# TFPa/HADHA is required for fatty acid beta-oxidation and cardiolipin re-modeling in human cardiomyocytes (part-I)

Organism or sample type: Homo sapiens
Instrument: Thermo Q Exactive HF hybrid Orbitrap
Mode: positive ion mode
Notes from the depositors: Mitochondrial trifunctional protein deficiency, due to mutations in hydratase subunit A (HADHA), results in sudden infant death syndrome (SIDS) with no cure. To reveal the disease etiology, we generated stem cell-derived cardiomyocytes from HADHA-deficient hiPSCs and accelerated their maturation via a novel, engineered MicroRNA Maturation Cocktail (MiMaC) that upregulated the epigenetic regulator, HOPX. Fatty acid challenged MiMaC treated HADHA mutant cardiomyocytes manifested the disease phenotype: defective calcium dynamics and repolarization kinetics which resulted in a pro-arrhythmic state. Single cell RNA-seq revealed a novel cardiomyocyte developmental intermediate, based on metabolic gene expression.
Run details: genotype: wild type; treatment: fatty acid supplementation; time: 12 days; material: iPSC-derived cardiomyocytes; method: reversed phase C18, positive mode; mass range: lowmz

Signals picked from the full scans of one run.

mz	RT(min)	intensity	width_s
130.1645	11.50	3.2e5	11
338.2326	11.51	7.3e5	27
279.1410	11.51	4.7e5	48
233.1121	11.51	4.4e5	39
279.1450	11.51	4.4e5	22
282.1675	11.51	1.8e5	2
130.1533	11.52	2.5e5	4
867.7771	11.52	3.0e5	3
750.5578	11.52	2.2e5	4
132.1657	11.52	1.7e5	3
836.8063	11.53	4.5e5	4
893.7920	11.53	2.7e5	4
303.1469	11.53	2.5e5	4
1015.8652	11.53	1.8e5	3
841.7613	11.53	1.7e5	3
888.8385	11.54	5.0e5	4
192.0736	11.54	2.2e5	4
663.4533	11.54	1.9e5	8
862.8224	11.55	7.7e5	4
217.9683	11.55	1.9e5	3
210.3129	11.55	1.7e5	5
479.3924	11.55	1.8e6	41
984.8942	11.55	1.5e6	8
780.7825	11.55	8.2e5	4
124.0870	11.55	2.8e5	18
533.4424	11.55	2.0e5	4
1010.9117	11.56	9.9e5	6
419.3154	11.56	2.7e5	5
147.1167	11.57	2.1e6	2
279.1520	11.57	7.8e5	4
371.2408	11.57	3.0e5	2
135.1167	11.57	2.0e6	2
133.1009	11.57	5.7e5	2
131.0855	11.57	3.1e5	7
371.3138	11.58	1.1e6	4
167.0339	11.58	9.0e5	28
367.4050	11.58	7.8e5	4
193.1952	11.58	7.4e5	3
148.1201	11.58	7.0e5	3
369.4767	11.58	6.0e5	2
304.2086	11.58	5.3e5	3
261.2576	11.58	5.0e5	3
136.1202	11.58	4.3e5	4
177.1638	11.58	2.3e5	5
314.2919	11.58	1.9e5	6
182.4100	11.58	1.8e5	3
230.1982	11.58	1.7e5	3
360.8296	11.59	9.3e5	5
245.2263	11.59	7.2e5	3
260.2454	11.59	2.8e5	5
205.0806	11.59	2.3e5	2
707.6708	11.60	2.0e6	5
287.2732	11.60	1.9e6	5
233.2263	11.60	1.8e6	5
189.1637	11.60	1.8e6	5
181.1759	11.60	1.8e6	5
219.2107	11.60	1.8e6	5
229.1950	11.60	1.8e6	5
181.4215	11.60	1.6e6	5
205.1951	11.60	1.5e6	4
217.1950	11.60	1.5e6	5
370.3823	11.60	1.4e6	5
247.2419	11.60	1.1e6	5
285.2575	11.60	1.1e6	5
181.4266	11.60	1.0e6	5
378.1790	11.60	9.6e5	5
751.7080	11.60	9.3e5	3
752.7236	11.60	7.8e5	4
271.2419	11.60	7.7e5	5
808.7886	11.60	7.1e5	3
179.1793	11.60	6.8e5	3
737.6947	11.60	6.1e5	4
145.1011	11.60	5.4e5	5
367.3363	11.60	5.2e5	3
207.2108	11.60	2.7e5	4
128.0619	11.60	2.3e5	4
125.7353	11.60	2.2e5	4
940.8701	11.60	1.7e5	7
259.2420	11.61	1.8e6	5
149.1325	11.61	1.7e6	5
133.1011	11.61	1.1e6	5
301.2888	11.61	1.1e6	5
794.7745	11.61	7.2e5	6
367.4110	11.61	6.9e5	4
241.1949	11.61	6.4e5	4
1036.9257	11.61	6.1e5	6
187.1480	11.61	6.1e5	2
273.2575	11.62	1.1e6	5
378.1742	11.62	7.5e5	6
360.8354	11.62	7.3e5	5
159.1169	11.62	5.9e5	2
215.1794	11.62	1.0e6	5
745.6259	11.62	7.9e5	7
843.7768	11.62	7.2e5	4
447.3467	11.62	6.3e5	3
220.2141	11.62	2.7e5	5
890.8526	11.63	1.9e6	5
591.5706	11.63	1.9e6	5
313.2887	11.63	1.5e6	5
201.1637	11.63	8.5e5	4
163.1480	11.63	7.2e5	5
299.2732	11.63	6.3e5	5
537.5240	11.63	6.3e5	4
821.7955	11.63	6.0e5	4
847.8111	11.63	5.0e5	3
809.7940	11.63	5.0e5	5
288.2764	11.63	4.7e5	5
165.1639	11.63	2.4e5	5
563.5395	11.63	2.0e5	4
908.9001	11.64	1.0e6	3
162.1358	11.64	5.6e5	2
948.9301	11.64	2.8e5	3
869.7936	11.65	1.6e6	4
934.9169	11.65	1.3e6	3
916.8674	11.65	5.3e5	4
895.8072	11.65	4.1e5	3
776.7277	11.65	3.9e5	3
1037.9290	11.65	3.4e5	4
750.7119	11.65	3.3e5	7
577.5198	11.65	2.6e5	2
214.0648	11.67	1.7e5	3
213.2297	11.67	2.0e5	3
214.9545	11.67	1.9e5	5
216.9227	11.69	6.9e5	16
194.1175	11.69	1.8e5	3
130.1612	11.69	8.0e5	4
214.0706	11.69	2.8e5	3
210.3144	11.69	1.7e5	3
206.8939	11.70	2.3e5	9
436.3419	11.71	3.2e5	14
218.9198	11.71	2.6e5	7
324.2168	11.72	1.1e6	30
414.2695	11.72	8.8e5	22
794.7975	11.72	4.9e5	4
942.8839	11.72	3.1e5	6
579.2926	11.72	3.0e5	19
921.8232	11.72	2.2e5	3
210.0583	11.72	1.9e5	8
226.9512	11.72	5.3e5	13
383.3673	11.72	4.1e5	4
196.1592	11.73	1.9e5	4
217.9698	11.73	1.8e5	6
795.7999	11.74	3.2e5	4
384.3709	11.74	1.8e5	2
214.0704	11.74	3.4e5	7
916.8690	11.74	3.3e5	4
943.8860	11.74	2.4e5	5
947.8392	11.74	2.3e5	3
149.0298	11.76	3.2e5	4
138.0913	11.76	2.6e5	9
214.1087	11.77	2.7e5	8
166.0975	11.77	2.1e5	7
279.1358	11.77	1.8e5	3
195.1226	11.77	3.2e5	6
214.0326	11.78	2.1e5	7
965.8512	11.79	6.8e5	5
129.1022	11.79	6.7e5	16
939.8345	11.79	5.5e5	4
991.8661	11.79	3.9e5	5
226.2167	11.79	1.8e5	4
934.8796	11.80	2.0e6	4
986.9106	11.80	1.3e6	5
908.8639	11.80	1.3e6	3
1013.9283	11.80	3.5e5	8
1004.9565	11.80	3.3e5	4
913.8186	11.80	3.1e5	4
1030.9728	11.80	2.2e5	4
130.1614	11.81	7.5e5	5
317.1148	11.81	5.3e5	19
978.9413	11.81	1.9e5	3
196.1590	11.82	1.8e5	7
210.3147	11.82	1.8e5	5
303.1468	11.83	2.5e5	10
214.1472	11.83	2.3e5	13
130.1656	11.85	3.3e5	2
158.1539	11.85	2.1e5	6
208.8911	11.85	1.6e5	11
1012.9254	11.85	4.3e5	9
813.7666	11.85	2.6e5	2
691.4192	11.85	2.2e5	2
764.5735	11.85	1.9e5	3
429.2402	11.85	1.8e5	4
808.8119	11.86	7.9e5	4
124.0870	11.86	3.4e5	17
371.2404	11.86	2.7e5	26
1038.9413	11.87	4.1e5	7
142.0038	11.87	2.6e5	4
537.3946	11.87	1.7e5	4
130.1532	11.88	3.1e5	14
918.8842	11.89	4.3e5	3
897.8238	11.89	3.5e5	3
937.9355	11.89	2.8e5	3
214.9524	11.89	2.4e5	3
213.2323	11.89	2.2e5	2
130.1544	11.89	2.1e5	6
132.1383	11.90	1.1e6	8
892.8690	11.90	8.5e5	3
593.5861	11.90	5.4e5	3
962.9462	11.90	1.7e5	3
866.8535	11.90	1.7e6	3
871.8089	11.90	6.6e5	3
923.8388	11.90	1.7e5	4
130.1616	11.91	6.8e5	2
135.0838	11.91	6.5e5	19
936.9306	11.91	4.3e5	3
565.5552	11.91	3.0e5	2
214.0705	11.91	2.5e5	5
214.0337	11.91	1.7e5	3
279.1822	11.92	2.0e5	3
752.7278	11.93	6.6e5	3
757.6833	11.93	2.4e5	3
198.1767	11.94	2.4e5	9
247.1664	11.95	2.9e5	2
944.8981	11.95	2.0e5	6
144.1747	11.95	1.0e6	23
214.1462	11.95	3.6e5	2
822.8278	11.96	8.6e5	3
450.3578	11.96	3.0e5	5
214.1088	11.96	2.7e5	3
1019.8951	11.96	1.9e5	2
283.8398	11.96	1.7e5	7
1014.9417	11.97	7.2e5	4
827.7822	11.97	2.0e5	2
279.1358	11.97	2.0e5	4
198.8623	11.97	2.0e5	5
988.9266	11.97	1.7e6	4
993.8811	11.97	3.4e5	3
213.2322	11.97	2.5e5	3
1059.0036	11.97	2.4e5	3
962.9108	11.98	1.7e6	4
130.1533	11.98	3.3e5	12
856.7899	11.98	1.7e5	3
967.8664	11.99	3.5e5	3
1032.9880	11.99	2.6e5	3
269.2263	11.99	2.3e5	9
1047.0021	11.99	1.9e5	2
196.1592	11.99	1.8e5	5
936.8953	11.99	1.0e6	3
750.5577	11.99	3.1e5	3
213.2298	11.99	1.9e5	3
1040.9567	12.00	2.8e5	3
190.0499	12.00	2.3e5	3
502.3162	12.00	2.1e5	7
520.4361	12.00	1.8e5	3
214.0317	12.01	2.1e5	8
836.8431	12.03	1.8e6	3
946.9163	12.03	3.5e5	2
841.7972	12.03	2.2e5	2
906.9200	12.03	2.0e5	2
920.8991	12.04	4.2e5	3
210.3137	12.04	2.0e5	12
894.8839	12.05	2.9e5	2
1093.9704	12.05	2.2e5	5
132.1383	12.06	1.1e6	7
254.8238	12.06	2.9e5	24
279.1357	12.06	2.8e5	12
135.0838	12.07	6.3e5	10
1042.9722	12.07	2.1e5	3
196.1804	12.07	1.8e5	3
258.8181	12.07	1.7e5	12
850.8590	12.08	1.3e6	2
990.9422	12.08	7.4e5	3
1016.9571	12.08	6.1e5	3
1066.9528	12.08	5.5e5	5
1092.9678	12.08	2.1e5	4
1137.0286	12.08	2.0e5	3
370.3552	12.09	2.9e5	4
214.0705	12.09	2.7e5	3
964.9255	12.10	3.3e5	2
884.8217	12.10	2.3e5	2
858.8055	12.10	2.0e5	2
281.8427	12.10	1.9e5	12
533.4426	12.11	1.8e5	5
214.0307	12.12	2.0e5	3
934.9529	12.12	3.1e5	2
664.4566	12.12	1.9e5	5
864.8743	12.13	1.8e6	3
256.8206	12.13	2.8e5	25
869.8295	12.13	2.0e5	2
132.1383	12.14	1.2e6	5
764.5732	12.14	1.9e5	2
1095.9840	12.15	3.8e5	2
1094.9833	12.15	3.0e5	6
1044.9884	12.15	2.2e5	2
214.0706	12.16	2.3e5	3
878.8898	12.17	8.5e5	3
149.0163	12.17	4.7e5	7
130.1534	12.17	3.8e5	14
214.0336	12.17	2.2e5	3
151.0303	12.17	2.0e5	5
135.0838	12.17	6.6e5	5
393.2903	12.19	8.2e5	47
1066.9506	12.19	2.3e5	2
371.1623	12.19	1.7e5	3
487.3928	12.19	1.7e5	6
214.0991	12.20	1.1e6	13
279.1771	12.20	7.7e5	52
214.9532	12.20	3.2e5	4
213.2307	12.20	3.0e5	5
196.8652	12.20	1.8e5	3
892.9050	12.20	1.8e6	2
962.9827	12.20	2.7e5	3
217.9678	12.20	1.9e5	4
420.3189	12.20	1.7e5	4
125.1074	12.21	6.8e5	36
602.5173	12.21	2.0e5	6
532.4393	12.22	5.5e5	50
218.0844	12.22	3.0e5	5
751.5617	12.22	1.7e5	9
906.9210	12.22	1.0e6	2
502.3159	12.22	3.3e5	12
138.0913	12.22	2.4e5	3
368.2701	12.23	6.4e5	38
506.4206	12.23	2.0e5	3
280.1549	12.25	2.5e5	2
279.1307	12.25	1.8e5	6
920.9367	12.25	1.3e6	3
170.0964	12.25	3.3e5	12
217.0885	12.26	9.2e5	68
210.0583	12.26	2.7e5	13
142.0040	12.26	2.4e5	12
991.0127	12.26	1.8e5	2
448.3503	12.26	1.7e5	5
214.1018	12.27	1.3e6	68
338.3416	12.27	5.5e5	35
195.1227	12.27	3.2e5	8
934.9523	12.27	4.2e5	2
262.0505	12.27	2.3e5	2
480.3956	12.28	5.3e5	44
315.2311	12.28	2.3e5	9
130.1614	12.29	9.7e5	3
160.0228	12.29	5.4e5	55
167.1542	12.29	2.0e5	8
352.2482	12.29	2.0e6	60
132.1382	12.29	1.3e6	13
338.2326	12.29	1.1e6	60
367.3358	12.29	1.1e6	2
419.3153	12.29	4.2e5	23
214.0703	12.29	3.9e5	11
415.2115	12.29	3.7e5	14
663.4534	12.29	3.6e5	6
357.1471	12.29	2.6e5	2
324.1998	12.29	2.3e5	5
501.4081	12.29	2.2e5	3
520.4361	12.29	1.9e5	3
948.9683	12.30	8.0e5	2
121.0285	12.30	5.8e5	56
1042.9880	12.30	3.2e5	2
371.3153	12.30	2.5e5	9
145.1781	12.30	1.7e5	8
130.1536	12.31	4.5e5	6
137.0710	12.31	2.2e5	4
1101.0087	12.32	3.2e5	2
195.1858	12.32	2.4e5	6
135.0838	12.32	7.4e5	8
279.1450	12.32	6.6e5	45
212.1972	12.32	2.8e5	32
214.0775	12.33	1.7e6	56
214.0800	12.33	1.3e6	68
279.1410	12.33	6.9e5	54
214.1053	12.33	5.9e5	40
233.1122	12.33	4.8e5	70
243.0194	12.33	2.6e5	23
210.3139	12.33	2.3e5	7
1101.0665	12.34	3.3e5	3
161.1324	12.34	2.9e5	2
147.1168	12.34	2.0e5	3
977.0015	12.34	1.7e5	3
659.6336	12.35	2.0e6	3
1129.0981	12.35	1.4e6	3
135.0838	12.35	6.2e5	9
243.2108	12.35	3.3e5	3
1072.0158	12.35	2.7e5	2
175.1482	12.35	2.7e5	2
279.1522	12.36	1.2e6	3
676.6611	12.36	2.4e5	1
465.3768	12.37	2.4e5	6
214.9523	12.37	2.1e5	4
520.4362	12.37	1.7e5	6
132.1382	12.38	1.4e6	3
130.1534	12.38	3.9e5	6
282.1675	12.38	2.1e5	9
381.2830	12.39	1.6e6	53
450.3578	12.39	3.0e5	6
494.4112	12.39	1.9e5	5
130.1625	12.40	8.3e5	2
159.0303	12.40	7.8e5	55
214.0635	12.40	1.7e5	4
432.2379	12.40	3.3e5	29
213.2290	12.41	3.2e5	4
214.9549	12.41	3.0e5	3
213.1909	12.42	9.2e5	37
151.0301	12.42	1.8e5	3
353.2518	12.42	5.1e5	54
602.5174	12.42	2.7e5	4
464.3733	12.43	6.8e5	20
239.2246	12.43	6.6e5	37
663.4536	12.43	3.5e5	4
214.0707	12.43	2.3e5	3
371.1623	12.43	1.8e5	5
